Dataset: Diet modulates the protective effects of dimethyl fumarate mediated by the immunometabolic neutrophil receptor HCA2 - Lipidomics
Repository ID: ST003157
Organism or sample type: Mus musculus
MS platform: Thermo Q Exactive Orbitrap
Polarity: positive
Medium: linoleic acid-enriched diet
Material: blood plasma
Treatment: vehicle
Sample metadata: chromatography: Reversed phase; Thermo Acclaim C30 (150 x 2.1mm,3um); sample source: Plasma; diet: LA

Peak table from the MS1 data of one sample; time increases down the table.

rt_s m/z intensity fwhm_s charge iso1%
1145 773.607 5.5e5 11 1 48
1145 507.441 4.9e5 11 1 31
1145 1467.263 3.9e5 11 - -
1145 1504.276 3.7e5 13 1 102
1145 1530.289 3.3e5 13 1 87
1145 453.394 3.1e5 9 - -
1145 1452.245 2.3e5 12 1 101
1145 517.426 2.3e5 15 - -
1148 840.708 1.2e7 11 1 58
1148 845.663 1.0e7 11 1 60
1148 509.457 2.1e6 11 1 36
1148 861.638 1.1e6 9 1 56
1148 689.586 9.5e5 14 1 48
1148 1132.889 6.9e5 22 1 71
1148 838.750 5.0e5 13 1 46
1148 1440.244 4.5e5 11 1 83
1148 812.734 3.3e5 11 1 34
1148 1580.306 3.3e5 9 - -
1148 968.768 2.9e5 13 1 62
1148 1158.904 2.5e5 27 1 60
1148 1555.291 2.3e5 9 1 113
1148 1582.314 2.2e5 9 - -
1151 798.731 6.7e5 11 1 60
1151 730.614 5.4e5 17 - -
1151 758.739 3.8e5 8 1 60
1151 977.777 2.1e5 11 - -
1153 824.747 5.2e5 10 1 63
1153 874.727 5.0e5 17 1 59
1153 836.735 4.7e5 16 1 58
1153 784.755 2.6e5 10 1 56
1153 1020.836 2.4e5 15 - -
1153 803.637 2.3e5 10 1 53
1153 759.572 2.2e5 21 - -
1155 892.741 2.7e6 15 1 61
1155 897.696 2.3e6 13 1 57
1155 778.693 1.9e6 18 1 51
1155 687.570 5.2e5 20 1 47
1155 895.736 3.5e5 35 1 57
1155 810.719 3.4e5 20 - -
1155 890.781 2.7e5 33 - -
